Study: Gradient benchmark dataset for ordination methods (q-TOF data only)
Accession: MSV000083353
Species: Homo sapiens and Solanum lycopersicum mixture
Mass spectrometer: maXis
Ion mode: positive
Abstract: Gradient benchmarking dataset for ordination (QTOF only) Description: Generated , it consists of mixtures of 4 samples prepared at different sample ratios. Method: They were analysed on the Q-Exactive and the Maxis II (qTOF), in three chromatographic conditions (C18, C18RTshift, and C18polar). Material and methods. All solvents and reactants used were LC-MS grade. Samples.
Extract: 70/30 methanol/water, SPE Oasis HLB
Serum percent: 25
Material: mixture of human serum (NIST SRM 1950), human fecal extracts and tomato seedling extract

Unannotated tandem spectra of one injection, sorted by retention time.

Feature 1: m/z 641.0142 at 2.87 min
| m/z | rel. int. |
|---|---|
| 147.0436 | 7 |
| 149.0994 | 6 |
| 164.1522 | 6 |
| 177.0561 | 7 |
| 256.2122 | 9 |
| 279.0409 | 6 |
| 325.0550 | 5 |
| 339.2168 | 6 |
| 357.2300 | 5 |
| 455.9881 | 6 |
| 517.9994 | 14 |
| 540.0082 | 6 |
| 542.2399 | 6 |
| 562.0090 | 7 |
| 578.4101 | 10 |
| 582.0093 | 12 |
| 602.0201 | 100 |
| 603.0240 | 13 |
| 637.9760 | 7 |
| 638.3917 | 7 |

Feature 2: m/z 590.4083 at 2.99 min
| m/z | rel. int. |
|---|---|
| 117.0569 | 4 |
| 143.0860 | 5 |
| 145.1042 | 4 |
| 253.1975 | 8 |
| 255.2113 | 4 |
| 305.0979 | 4 |
| 339.2195 | 4 |
| 343.1671 | 100 |
| 344.1685 | 28 |
| 386.3251 | 6 |
| 443.4578 | 4 |
| 453.7211 | 4 |
| 465.2191 | 4 |
| 467.2328 | 4 |
| 572.3866 | 5 |
| 573.3943 | 4 |
| 590.4086 | 39 |

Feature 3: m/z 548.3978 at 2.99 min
| m/z | rel. int. |
|---|---|
| 114.0917 | 4 |
| 115.9596 | 4 |
| 126.1193 | 4 |
| 211.9297 | 4 |
| 255.2124 | 22 |
| 256.2182 | 9 |
| 416.3430 | 4 |
| 493.9992 | 7 |
| 530.3905 | 8 |
| 548.3926 | 100 |

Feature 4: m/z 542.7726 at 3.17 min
| m/z | rel. int. |
|---|---|
| 110.0725 | 29 |
| 138.0709 | 3 |
| 149.1316 | 2 |
| 156.0791 | 100 |
| 199.1535 | 3 |
| 209.1319 | 5 |
| 241.1605 | 3 |
| 251.1888 | 3 |
| 255.1785 | 3 |
| 293.2221 | 4 |
| 295.2023 | 4 |
| 309.2535 | 3 |
| 319.2444 | 7 |
| 337.2533 | 18 |
| 355.2681 | 2 |
| 416.3591 | 2 |
| 430.3221 | 2 |
| 446.3153 | 10 |
| 464.3284 | 3 |
| 474.3078 | 2 |
| 492.2325 | 2 |
| 492.3224 | 51 |
| 510.3325 | 46 |
| 511.3358 | 2 |
| 528.2716 | 3 |
| 528.3456 | 49 |
| 541.2610 | 3 |

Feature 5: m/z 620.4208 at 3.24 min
| m/z | rel. int. |
|---|---|
| 125.9929 | 5 |
| 204.9756 | 4 |
| 269.9382 | 6 |
| 287.9514 | 5 |
| 289.9461 | 9 |
| 290.9286 | 6 |
| 291.9432 | 6 |
| 311.9447 | 4 |
| 331.9562 | 14 |
| 333.9559 | 4 |
| 349.9645 | 4 |
| 351.9631 | 10 |
| 353.9560 | 7 |
| 373.9689 | 4 |
| 391.9746 | 4 |
| 393.9728 | 25 |
| 395.9679 | 5 |
| 413.9810 | 17 |
| 415.9743 | 16 |
| 416.9595 | 4 |
| 455.9888 | 22 |
| 457.9932 | 6 |
| 475.9972 | 25 |
| 477.9903 | 41 |
| 478.9890 | 4 |
| 540.0074 | 100 |
| 541.0063 | 11 |
| 558.0187 | 34 |

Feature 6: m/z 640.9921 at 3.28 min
| m/z | rel. int. |
|---|---|
| 84.9558 | 8 |
| 119.0505 | 5 |
| 121.0650 | 17 |
| 149.0641 | 8 |
| 177.0584 | 13 |
| 191.9921 | 6 |
| 201.0593 | 13 |
| 248.9951 | 5 |
| 298.1110 | 7 |
| 325.1101 | 24 |
| 364.1267 | 5 |
| 393.9700 | 11 |
| 410.0493 | 6 |
| 455.9880 | 11 |
| 462.1848 | 13 |
| 463.1973 | 8 |
| 475.9935 | 7 |
| 518.0114 | 15 |
| 528.1080 | 8 |
| 539.9959 | 5 |
| 562.0050 | 7 |
| 582.0297 | 18 |
| 602.0295 | 100 |
| 603.0364 | 15 |
| 619.9530 | 6 |
| 622.0345 | 20 |
| 623.0402 | 6 |

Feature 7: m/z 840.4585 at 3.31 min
| m/z | rel. int. |
|---|---|
| 201.0577 | 4 |
| 244.1340 | 4 |
| 840.4554 | 100 |

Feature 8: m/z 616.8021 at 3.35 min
| m/z | rel. int. |
|---|---|
| 126.1239 | 14 |
| 133.0506 | 14 |
| 145.0296 | 52 |
| 145.0489 | 18 |
| 145.1040 | 14 |
| 161.0193 | 13 |
| 177.0284 | 23 |
| 177.0560 | 100 |
| 178.0539 | 19 |
| 255.2092 | 14 |
| 299.1454 | 16 |
| 337.2150 | 16 |
| 339.2408 | 22 |
| 393.9613 | 17 |
| 413.9782 | 28 |
| 416.3430 | 48 |
| 417.3432 | 31 |
| 422.9422 | 13 |
| 466.0162 | 13 |
| 475.9903 | 19 |
| 477.9773 | 29 |
| 493.9979 | 16 |
| 540.0121 | 52 |
| 541.0107 | 21 |
| 545.2163 | 18 |
| 558.0250 | 41 |
| 616.7987 | 45 |

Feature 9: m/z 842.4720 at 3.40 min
| m/z | rel. int. |
|---|---|
| 120.0422 | 3 |
| 176.0676 | 3 |
| 195.0672 | 3 |
| 223.1002 | 3 |
| 370.0901 | 4 |
| 842.4667 | 100 |

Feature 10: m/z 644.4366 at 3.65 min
| m/z | rel. int. |
|---|---|
| 93.0474 | 15 |
| 110.0740 | 44 |
| 121.1062 | 21 |
| 156.0776 | 72 |
| 181.0492 | 25 |
| 254.1518 | 100 |
| 255.1558 | 15 |
| 294.0981 | 15 |
| 331.9507 | 14 |
| 337.2485 | 14 |
| 339.2099 | 16 |
| 393.9719 | 16 |
| 492.3334 | 36 |
| 493.3206 | 23 |
| 510.3295 | 39 |
| 511.3353 | 22 |
| 519.5643 | 14 |
| 528.3547 | 17 |
| 562.0140 | 20 |
| 582.0081 | 17 |
| 602.0180 | 52 |
| 603.0344 | 14 |
| 608.4097 | 22 |
| 609.4238 | 26 |
| 626.4146 | 60 |
| 627.4162 | 37 |

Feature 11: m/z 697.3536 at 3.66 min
| m/z | rel. int. |
|---|---|
| 153.0577 | 10 |
| 285.1674 | 5 |
| 469.2045 | 36 |
| 470.2097 | 5 |
| 537.5991 | 6 |
| 622.0168 | 7 |
| 642.5914 | 5 |
| 697.3447 | 100 |

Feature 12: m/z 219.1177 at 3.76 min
| m/z | rel. int. |
|---|---|
| 103.0549 | 15 |
| 104.0547 | 3 |
| 105.0352 | 2 |
| 115.0539 | 12 |
| 117.0722 | 30 |
| 118.0743 | 3 |
| 127.0569 | 15 |
| 131.0469 | 3 |
| 145.0669 | 100 |
| 146.0675 | 9 |
| 155.0604 | 34 |
| 156.0555 | 3 |

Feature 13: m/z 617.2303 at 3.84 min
| m/z | rel. int. |
|---|---|
| 163.0362 | 9 |
| 174.0253 | 7 |
| 179.0698 | 10 |
| 248.9809 | 8 |
| 265.1476 | 7 |
| 289.9451 | 11 |
| 333.9539 | 7 |
| 339.2227 | 9 |
| 351.9663 | 8 |
| 393.9691 | 14 |
| 413.9758 | 11 |
| 415.9190 | 9 |
| 415.9756 | 17 |
| 455.9915 | 14 |
| 475.9857 | 13 |
| 477.9869 | 37 |
| 540.0095 | 100 |
| 558.0203 | 21 |
| 617.2245 | 100 |

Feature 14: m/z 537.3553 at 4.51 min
| m/z | rel. int. |
|---|---|
| 110.0724 | 36 |
| 111.0779 | 6 |
| 156.0781 | 100 |
| 157.0834 | 8 |
| 183.1323 | 4 |
| 184.0687 | 6 |
| 186.1321 | 5 |
| 187.1473 | 4 |
| 227.1429 | 6 |
| 241.1585 | 6 |
| 314.1375 | 4 |
| 319.2177 | 5 |
| 319.2442 | 8 |
| 337.2489 | 20 |
| 338.2690 | 5 |
| 464.3340 | 6 |
| 474.3192 | 5 |
| 492.2750 | 5 |
| 492.3218 | 44 |
| 493.3300 | 13 |
| 494.3409 | 5 |
| 510.3331 | 23 |
| 511.3438 | 9 |
| 528.3486 | 21 |
| 529.3512 | 12 |

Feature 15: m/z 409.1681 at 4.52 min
| m/z | rel. int. |
|---|---|
| 105.0746 | 18 |
| 121.9940 | 19 |
| 137.0585 | 17 |
| 149.1351 | 63 |
| 161.1356 | 20 |
| 269.1953 | 80 |
| 289.1070 | 17 |
| 313.1349 | 18 |
| 339.2194 | 76 |
| 357.2303 | 42 |
| 359.2401 | 18 |
| 393.9605 | 19 |
| 394.3065 | 100 |

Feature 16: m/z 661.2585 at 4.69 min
| m/z | rel. int. |
|---|---|
| 177.0514 | 2 |
| 416.3511 | 3 |
| 472.1755 | 2 |
| 500.1689 | 2 |
| 532.2123 | 2 |
| 532.2516 | 2 |
| 533.2057 | 3 |
| 559.1528 | 3 |
| 559.2189 | 19 |
| 560.2275 | 14 |
| 561.2237 | 6 |
| 587.2101 | 11 |
| 588.2082 | 8 |
| 589.2231 | 6 |
| 602.0246 | 6 |
| 619.2418 | 100 |
| 620.2440 | 62 |
| 621.2416 | 25 |
| 622.2448 | 4 |
| 661.2488 | 23 |

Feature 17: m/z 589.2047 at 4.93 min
| m/z | rel. int. |
|---|---|
| 109.0644 | 5 |
| 161.0093 | 7 |
| 162.9926 | 5 |
| 182.9976 | 15 |
| 201.0059 | 14 |
| 209.0791 | 5 |
| 219.0201 | 8 |
| 246.9637 | 5 |
| 264.9793 | 9 |
| 282.9806 | 23 |
| 289.1488 | 20 |
| 290.1517 | 5 |
| 295.1001 | 5 |
| 300.9903 | 55 |
| 306.0001 | 5 |
| 307.1624 | 31 |
| 308.1637 | 12 |
| 330.1677 | 7 |
| 332.9784 | 5 |
| 339.2300 | 5 |
| 357.0119 | 6 |
| 363.1952 | 7 |
| 375.0316 | 8 |
| 475.9990 | 10 |
| 477.0035 | 5 |
| 558.0240 | 18 |
| 586.0565 | 9 |
| 589.2004 | 100 |

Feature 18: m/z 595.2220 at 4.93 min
| m/z | rel. int. |
|---|---|
| 93.0744 | 5 |
| 109.0829 | 6 |
| 198.9639 | 6 |
| 207.0715 | 6 |
| 270.9847 | 12 |
| 275.2035 | 5 |
| 303.0975 | 5 |
| 357.0124 | 6 |
| 595.2157 | 100 |

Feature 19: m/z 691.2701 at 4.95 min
| m/z | rel. int. |
|---|---|
| 83.0846 | 5 |
| 184.0779 | 5 |
| 477.9937 | 8 |
| 513.1725 | 11 |
| 519.9920 | 5 |
| 523.1594 | 7 |
| 527.1951 | 9 |
| 528.2120 | 5 |
| 540.0041 | 8 |
| 581.9946 | 5 |
| 595.2049 | 4 |
| 600.2227 | 5 |
| 601.2213 | 9 |
| 602.0204 | 27 |
| 602.2157 | 6 |
| 615.1887 | 5 |
| 633.2159 | 8 |
| 650.9952 | 6 |
| 659.2589 | 6 |
| 660.2369 | 25 |
| 661.2462 | 19 |
| 662.2374 | 5 |
| 673.2480 | 15 |
| 674.2497 | 7 |
| 675.9738 | 5 |
| 691.2620 | 100 |

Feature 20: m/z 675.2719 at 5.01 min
| m/z | rel. int. |
|---|---|
| 351.2601 | 3 |
| 365.1281 | 3 |
| 425.9363 | 3 |
| 472.1741 | 3 |
| 523.2042 | 3 |
| 557.2231 | 3 |
| 573.2397 | 24 |
| 574.2376 | 15 |
| 575.2300 | 7 |
| 601.2333 | 18 |
| 602.0190 | 3 |
| 602.2263 | 7 |
| 603.2344 | 4 |
| 614.4434 | 3 |
| 632.2649 | 4 |
| 633.2554 | 100 |
| 634.1478 | 4 |
| 634.2574 | 61 |
| 635.2463 | 19 |
| 636.2567 | 6 |
| 637.2661 | 4 |
| 672.2597 | 3 |
| 672.3239 | 9 |
| 673.3219 | 7 |

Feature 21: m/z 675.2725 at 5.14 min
| m/z | rel. int. |
|---|---|
| 445.1801 | 1 |
| 457.1819 | 1 |
| 495.1725 | 1 |
| 497.1730 | 1 |
| 498.1974 | 1 |
| 555.1867 | 5 |
| 556.1865 | 2 |
| 557.2029 | 1 |
| 558.1725 | 1 |
| 573.2017 | 2 |
| 574.2024 | 1 |
| 601.2255 | 1 |
| 602.2330 | 1 |
| 617.2192 | 2 |
| 618.2339 | 1 |
| 619.2275 | 1 |
| 629.2357 | 1 |
| 643.2452 | 2 |
| 644.2426 | 5 |
| 645.2314 | 3 |
| 646.2208 | 1 |
| 647.2332 | 1 |
| 657.2518 | 2 |
| 658.2656 | 1 |
| 660.2446 | 15 |
| 661.2473 | 10 |
| 662.2377 | 3 |
| 675.2661 | 100 |

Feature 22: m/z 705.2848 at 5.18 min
| m/z | rel. int. |
|---|---|
| 95.0880 | 4 |
| 105.0131 | 5 |
| 368.0443 | 4 |
| 458.2014 | 4 |
| 571.1727 | 4 |
| 573.1976 | 4 |
| 588.2535 | 6 |
| 615.2505 | 9 |
| 616.2521 | 8 |
| 622.0094 | 6 |
| 631.2396 | 6 |
| 633.2264 | 4 |
| 644.0114 | 9 |
| 645.0062 | 4 |
| 646.2614 | 9 |
| 648.2559 | 8 |
| 674.2638 | 6 |
| 676.2498 | 4 |
| 690.2492 | 6 |
| 691.2456 | 5 |
| 705.2771 | 100 |

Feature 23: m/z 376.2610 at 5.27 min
| m/z | rel. int. |
|---|---|
| 125.0739 | 5 |
| 126.0565 | 3 |
| 145.0454 | 2 |
| 171.1250 | 2 |
| 208.1476 | 11 |
| 209.1299 | 28 |
| 210.1211 | 3 |
| 218.1314 | 20 |
| 219.1217 | 5 |
| 260.1659 | 2 |
| 275.1797 | 12 |
| 276.1850 | 3 |
| 288.9300 | 3 |
| 292.2051 | 39 |
| 293.1885 | 20 |
| 294.1861 | 6 |
| 302.1870 | 50 |
| 303.1916 | 10 |
| 331.2072 | 3 |
| 332.2240 | 2 |
| 343.2256 | 3 |
| 358.2448 | 6 |
| 376.2589 | 100 |

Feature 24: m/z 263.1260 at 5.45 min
| m/z | rel. int. |
|---|---|
| 79.0478 | 8 |
| 93.0721 | 9 |
| 97.0310 | 12 |
| 98.9753 | 28 |
| 100.9905 | 9 |
| 110.9782 | 8 |
| 112.9928 | 30 |
| 116.9696 | 12 |
| 116.9859 | 10 |
| 118.9996 | 15 |
| 131.0023 | 100 |
| 135.0019 | 8 |
| 146.9987 | 8 |
| 149.0143 | 100 |
| 150.0183 | 10 |
| 152.9892 | 20 |
| 156.0367 | 12 |
| 158.9986 | 13 |
| 161.0130 | 10 |
| 167.0246 | 79 |
| 177.0087 | 8 |
| 185.0355 | 11 |
| 190.0147 | 9 |
| 191.0244 | 14 |
| 203.0263 | 22 |
| 221.0362 | 9 |
| 227.0184 | 9 |
| 231.0954 | 9 |

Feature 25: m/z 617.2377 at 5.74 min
| m/z | rel. int. |
|---|---|
| 201.0072 | 5 |
| 219.0187 | 7 |
| 240.9738 | 2 |
| 246.9597 | 2 |
| 246.9771 | 3 |
| 264.9699 | 13 |
| 282.9800 | 29 |
| 283.9817 | 3 |
| 284.9927 | 2 |
| 300.9917 | 38 |
| 301.9944 | 3 |
| 302.9902 | 4 |
| 317.1804 | 22 |
| 318.1876 | 3 |
| 335.1924 | 13 |
| 357.0198 | 4 |
| 375.0267 | 5 |
| 391.2139 | 6 |
| 413.9851 | 2 |
| 475.9980 | 3 |
| 477.9930 | 3 |
| 489.1846 | 6 |
| 540.0038 | 8 |
| 557.2100 | 7 |
| 558.0215 | 2 |
| 581.2156 | 3 |
| 599.2234 | 3 |
| 617.2300 | 100 |

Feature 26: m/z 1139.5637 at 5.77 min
| m/z | rel. int. |
|---|---|
| 109.0298 | 4 |
| 109.1021 | 4 |
| 123.1180 | 3 |
| 127.0374 | 3 |
| 135.1171 | 3 |
| 137.1321 | 3 |
| 187.1533 | 3 |
| 191.0000 | 5 |
| 243.2086 | 6 |
| 261.2227 | 16 |
| 262.2257 | 4 |
| 335.2587 | 14 |
| 336.2608 | 4 |
| 561.2715 | 100 |
| 562.2779 | 24 |
| 563.2738 | 9 |

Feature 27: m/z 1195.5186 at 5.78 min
| m/z | rel. int. |
|---|---|
| 335.1924 | 3 |
| 375.0324 | 3 |
| 375.2509 | 6 |
| 376.2611 | 3 |
| 601.2674 | 6 |
| 602.2725 | 3 |
| 617.2346 | 100 |
| 618.2385 | 35 |
| 619.2430 | 12 |
| 620.2379 | 2 |
| 622.0290 | 11 |
| 623.2343 | 2 |

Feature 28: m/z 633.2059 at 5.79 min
| m/z | rel. int. |
|---|---|
| 187.9786 | 15 |
| 198.9707 | 14 |
| 216.9806 | 6 |
| 218.9945 | 7 |
| 233.0144 | 8 |
| 270.9559 | 7 |
| 280.9468 | 12 |
| 298.9569 | 12 |
| 300.9464 | 8 |
| 311.2583 | 7 |
| 312.9672 | 15 |
| 314.9706 | 10 |
| 331.1383 | 15 |
| 332.1506 | 9 |
| 333.1526 | 100 |
| 334.1566 | 26 |
| 335.2592 | 42 |
| 336.9682 | 11 |
| 354.9767 | 16 |
| 363.2601 | 8 |
| 371.9886 | 15 |
| 372.9908 | 18 |
| 373.9977 | 9 |
| 374.9915 | 15 |
| 392.9983 | 7 |
| 407.1946 | 21 |
| 615.1890 | 7 |
| 616.1965 | 7 |

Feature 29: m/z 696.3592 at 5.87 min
| m/z | rel. int. |
|---|---|
| 121.1024 | 4 |
| 131.0888 | 4 |
| 138.1370 | 4 |
| 145.0529 | 6 |
| 163.0626 | 11 |
| 163.1190 | 4 |
| 177.0086 | 4 |
| 228.0615 | 8 |
| 243.2121 | 14 |
| 261.2224 | 48 |
| 262.2218 | 12 |
| 277.1398 | 18 |
| 293.0550 | 10 |
| 311.0670 | 9 |
| 321.0562 | 6 |
| 335.1890 | 5 |
| 335.2585 | 6 |
| 347.0954 | 7 |
| 353.2635 | 9 |
| 358.1654 | 42 |
| 358.6643 | 19 |
| 359.1715 | 4 |
| 375.2442 | 5 |
| 455.0853 | 4 |
| 537.3036 | 100 |
| 538.3110 | 18 |
| 641.2702 | 5 |
| 696.3561 | 7 |

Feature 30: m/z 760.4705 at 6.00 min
| m/z | rel. int. |
|---|---|
| 184.0729 | 3 |
| 292.1941 | 17 |
| 293.1963 | 6 |
| 355.0176 | 3 |
| 474.0638 | 3 |
| 597.4220 | 3 |
| 598.4047 | 3 |
| 737.9543 | 4 |
| 760.4669 | 100 |

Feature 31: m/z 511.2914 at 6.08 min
| m/z | rel. int. |
|---|---|
| 104.1027 | 2 |
| 105.1129 | 1 |
| 125.0104 | 1 |
| 147.0367 | 1 |
| 184.0767 | 13 |
| 185.0393 | 1 |
| 185.0799 | 1 |
| 203.0545 | 2 |
| 258.1131 | 1 |
| 259.0525 | 1 |
| 259.0800 | 2 |
| 265.9742 | 1 |
| 310.9580 | 1 |
| 450.2576 | 1 |
| 468.2794 | 1 |
| 511.2877 | 100 |

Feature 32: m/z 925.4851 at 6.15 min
| m/z | rel. int. |
|---|---|
| 255.2095 | 6 |
| 622.0180 | 6 |
| 644.0127 | 7 |
| 916.2375 | 6 |
| 922.0107 | 32 |
| 923.0248 | 9 |
| 925.4832 | 100 |

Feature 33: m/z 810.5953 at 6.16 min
| m/z | rel. int. |
|---|---|
| 109.1077 | 2 |
| 119.0900 | 3 |
| 135.1199 | 3 |
| 147.1246 | 3 |
| 161.1354 | 4 |
| 195.0700 | 2 |
| 233.1862 | 2 |
| 255.2131 | 25 |
| 256.2148 | 3 |
| 273.2136 | 3 |
| 304.0808 | 3 |
| 306.1345 | 2 |
| 552.5591 | 2 |
| 644.8696 | 2 |
| 792.5759 | 3 |
| 793.5958 | 2 |
| 794.5537 | 3 |
| 810.5883 | 100 |

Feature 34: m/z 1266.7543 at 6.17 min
| m/z | rel. int. |
|---|---|
| 104.1091 | 7 |
| 129.0564 | 7 |
| 144.1406 | 6 |
| 233.2020 | 6 |
| 255.2085 | 7 |
| 257.2244 | 6 |
| 359.2275 | 7 |
| 377.2257 | 6 |
| 398.3476 | 9 |
| 399.3485 | 5 |
| 416.3537 | 22 |
| 417.3529 | 9 |
| 516.3077 | 7 |
| 1266.7390 | 100 |

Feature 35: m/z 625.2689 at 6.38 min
| m/z | rel. int. |
|---|---|
| 331.9538 | 2 |
| 393.9719 | 4 |
| 413.9772 | 2 |
| 415.9740 | 3 |
| 455.9870 | 3 |
| 475.9950 | 5 |
| 477.9906 | 7 |
| 540.0071 | 15 |
| 541.0082 | 4 |
| 558.0169 | 5 |
| 622.0299 | 100 |
| 623.0326 | 31 |
| 625.2648 | 5 |

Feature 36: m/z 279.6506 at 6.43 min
| m/z | rel. int. |
|---|---|
| 86.0996 | 8 |
| 91.0535 | 5 |
| 98.9866 | 10 |
| 104.1097 | 29 |
| 105.0734 | 8 |
| 105.1140 | 6 |
| 107.0876 | 6 |
| 125.0028 | 48 |
| 136.9316 | 20 |
| 146.9964 | 7 |
| 149.0140 | 7 |
| 154.9395 | 7 |
| 162.9486 | 19 |
| 165.0087 | 10 |
| 172.9535 | 25 |
| 180.9574 | 9 |
| 181.0241 | 16 |
| 184.0751 | 100 |
| 185.0778 | 7 |
| 188.9206 | 6 |
| 190.9620 | 31 |
| 192.9614 | 8 |
| 198.9680 | 20 |
| 201.9251 | 6 |
| 203.0589 | 6 |
| 216.9792 | 51 |
| 219.0627 | 7 |
| 240.0990 | 16 |

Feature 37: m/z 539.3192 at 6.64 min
| m/z | rel. int. |
|---|---|
| 95.0878 | 3 |
| 104.1081 | 38 |
| 146.9828 | 20 |
| 184.0736 | 14 |
| 216.9790 | 3 |
| 240.1004 | 3 |
| 337.2074 | 9 |
| 337.2741 | 17 |
| 338.2764 | 2 |
| 359.2587 | 3 |
| 439.2224 | 3 |
| 473.2000 | 10 |
| 474.2037 | 2 |
| 483.2478 | 100 |
| 484.2496 | 9 |
| 502.2584 | 3 |
| 502.3274 | 10 |

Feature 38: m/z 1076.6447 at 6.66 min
| m/z | rel. int. |
|---|---|
| 104.1083 | 15 |
| 184.0744 | 31 |
| 239.2375 | 4 |
| 313.2748 | 5 |
| 502.3305 | 6 |
| 520.3400 | 100 |
| 521.3427 | 24 |
| 522.3440 | 3 |
| 539.2892 | 21 |
| 540.2922 | 6 |

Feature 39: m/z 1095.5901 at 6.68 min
| m/z | rel. int. |
|---|---|
| 191.0016 | 6 |
| 209.0124 | 4 |
| 239.2381 | 28 |
| 240.2419 | 4 |
| 257.2492 | 2 |
| 313.2751 | 11 |
| 539.2878 | 100 |
| 540.2907 | 27 |
| 541.2887 | 9 |
| 544.3421 | 3 |

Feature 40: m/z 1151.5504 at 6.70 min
| m/z | rel. int. |
|---|---|
| 577.2344 | 4 |
| 595.2459 | 100 |
| 596.2484 | 23 |
| 597.2506 | 9 |
| 599.2418 | 2 |
| 601.2573 | 2 |
| 613.2550 | 16 |
| 614.2571 | 3 |
| 615.2610 | 2 |
| 925.5314 | 3 |

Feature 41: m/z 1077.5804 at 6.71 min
| m/z | rel. int. |
|---|---|
| 104.1089 | 4 |
| 105.1055 | 2 |
| 184.0748 | 17 |
| 191.0042 | 6 |
| 209.0168 | 5 |
| 239.2374 | 21 |
| 240.2402 | 4 |
| 257.2469 | 7 |
| 258.1143 | 3 |
| 313.2323 | 2 |
| 313.2730 | 27 |
| 314.2792 | 4 |
| 479.2714 | 2 |
| 520.3354 | 26 |
| 521.3421 | 10 |
| 539.2884 | 100 |
| 540.2943 | 29 |
| 541.2920 | 8 |
| 595.2460 | 6 |

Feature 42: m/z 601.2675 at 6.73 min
| m/z | rel. int. |
|---|---|
| 228.9761 | 2 |
| 270.9859 | 7 |
| 308.9830 | 3 |
| 339.2836 | 4 |
| 381.1426 | 2 |
| 558.0165 | 3 |
| 595.2542 | 3 |
| 597.2244 | 2 |
| 598.2339 | 2 |
| 599.2570 | 2 |
| 601.2634 | 100 |

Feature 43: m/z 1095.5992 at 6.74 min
| m/z | rel. int. |
|---|---|
| 191.0029 | 6 |
| 209.0141 | 5 |
| 239.2384 | 30 |
| 240.2429 | 4 |
| 257.2491 | 4 |
| 265.0400 | 3 |
| 313.2749 | 11 |
| 314.2772 | 3 |
| 537.3035 | 29 |
| 538.3066 | 9 |
| 539.2888 | 100 |
| 540.2925 | 25 |
| 541.2918 | 8 |

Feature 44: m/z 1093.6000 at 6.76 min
| m/z | rel. int. |
|---|---|
| 109.0306 | 2 |
| 127.0414 | 2 |
| 191.0012 | 6 |
| 209.0131 | 3 |
| 239.2368 | 26 |
| 240.2398 | 4 |
| 257.2506 | 3 |
| 265.0415 | 2 |
| 313.2746 | 12 |
| 537.3049 | 100 |
| 538.3100 | 25 |
| 539.2892 | 91 |
| 540.2897 | 16 |
| 541.2988 | 4 |

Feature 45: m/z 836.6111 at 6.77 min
| m/z | rel. int. |
|---|---|
| 95.0830 | 2 |
| 114.0941 | 7 |
| 119.0388 | 2 |
| 144.1396 | 2 |
| 149.1345 | 2 |
| 157.1036 | 5 |
| 161.1071 | 2 |
| 161.1356 | 2 |
| 253.1966 | 14 |
| 254.1848 | 5 |
| 255.2200 | 2 |
| 261.2287 | 3 |
| 336.2591 | 3 |
| 396.3224 | 4 |
| 537.2983 | 5 |
| 595.2424 | 3 |
| 596.2382 | 2 |
| 818.6066 | 3 |
| 819.5886 | 2 |
| 833.4667 | 3 |
| 836.6043 | 100 |

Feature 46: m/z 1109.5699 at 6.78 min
| m/z | rel. int. |
|---|---|
| 184.0802 | 5 |
| 239.2407 | 15 |
| 257.2472 | 4 |
| 313.2265 | 3 |
| 313.2720 | 18 |
| 331.2802 | 10 |
| 369.2354 | 3 |
| 395.2668 | 3 |
| 539.2869 | 4 |
| 595.2458 | 100 |
| 596.2495 | 27 |
| 597.2440 | 13 |
| 613.2546 | 13 |
| 614.2612 | 6 |
| 622.0356 | 3 |
| 1109.5699 | 14 |

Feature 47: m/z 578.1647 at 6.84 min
| m/z | rel. int. |
|---|---|
| 86.1003 | 4 |
| 104.1116 | 7 |
| 125.0031 | 5 |
| 146.9824 | 10 |
| 149.0216 | 6 |
| 181.0314 | 4 |
| 184.0743 | 15 |
| 212.9844 | 8 |
| 216.9837 | 4 |
| 230.9984 | 10 |
| 240.1031 | 33 |
| 241.1047 | 11 |
| 249.0046 | 10 |
| 250.0080 | 3 |
| 295.1946 | 9 |
| 313.2103 | 13 |
| 313.2735 | 10 |
| 314.3024 | 4 |
| 331.2179 | 30 |
| 341.0497 | 9 |
| 353.2665 | 100 |
| 354.2753 | 21 |
| 395.2704 | 4 |
| 459.2505 | 7 |
| 478.2498 | 7 |
| 518.3338 | 3 |
| 519.3234 | 3 |
| 539.9953 | 4 |

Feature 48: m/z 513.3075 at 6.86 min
| m/z | rel. int. |
|---|---|
| 104.1103 | 5 |
| 121.8573 | 4 |
| 135.1154 | 3 |
| 140.0721 | 4 |
| 151.1225 | 3 |
| 181.0296 | 4 |
| 184.0769 | 13 |
| 240.0975 | 8 |
| 259.0635 | 4 |
| 311.1975 | 6 |
| 313.2774 | 4 |
| 331.2122 | 3 |
| 513.3016 | 100 |

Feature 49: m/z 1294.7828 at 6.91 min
| m/z | rel. int. |
|---|---|
| 114.0938 | 2 |
| 115.0411 | 1 |
| 127.0397 | 3 |
| 144.1404 | 1 |
| 145.0537 | 1 |
| 243.2114 | 2 |
| 255.2113 | 8 |
| 256.2184 | 1 |
| 261.2215 | 4 |
| 262.2203 | 1 |
| 273.2195 | 3 |
| 295.0981 | 1 |
| 369.2329 | 1 |
| 387.2504 | 2 |
| 398.3432 | 6 |
| 399.3394 | 2 |
| 405.2643 | 3 |
| 406.2706 | 1 |
| 416.3503 | 14 |
| 417.3583 | 5 |
| 423.2753 | 5 |
| 695.4952 | 1 |
| 696.4764 | 1 |
| 838.6268 | 5 |
| 839.6242 | 2 |
| 840.6193 | 2 |
| 1162.7441 | 1 |
| 1294.7714 | 100 |

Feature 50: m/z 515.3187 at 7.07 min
| m/z | rel. int. |
|---|---|
| 86.0974 | 5 |
| 104.1080 | 44 |
| 125.0025 | 2 |
| 146.9827 | 18 |
| 163.0162 | 2 |
| 184.0740 | 9 |
| 198.9698 | 3 |
| 216.9803 | 7 |
| 228.9803 | 2 |
| 240.1017 | 5 |
| 313.2736 | 34 |
| 314.2778 | 3 |
| 334.9644 | 3 |
| 415.2241 | 4 |
| 437.1959 | 2 |
| 449.1957 | 5 |
| 459.2469 | 100 |
| 460.2509 | 7 |
| 478.2646 | 3 |
| 478.3271 | 16 |
| 479.3297 | 3 |

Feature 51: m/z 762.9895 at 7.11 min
| m/z | rel. int. |
|---|---|
| 87.0988 | 2 |
| 104.1072 | 100 |
| 105.1069 | 4 |
| 146.9794 | 6 |
| 184.0748 | 23 |
| 240.1022 | 3 |
| 258.1061 | 3 |
| 313.2744 | 6 |
| 391.0019 | 2 |
| 449.2019 | 3 |
| 459.2470 | 50 |
| 460.2541 | 7 |
| 475.2190 | 3 |
| 478.2551 | 2 |
| 478.3311 | 18 |
| 479.3322 | 3 |
| 485.1570 | 3 |
| 485.7725 | 4 |
| 496.3474 | 6 |
| 497.3462 | 3 |
| 505.3893 | 3 |
| 510.3429 | 3 |
| 515.8116 | 3 |
| 518.3208 | 35 |
| 519.3237 | 10 |
| 555.1803 | 2 |
| 599.2029 | 2 |
| 658.2725 | 3 |
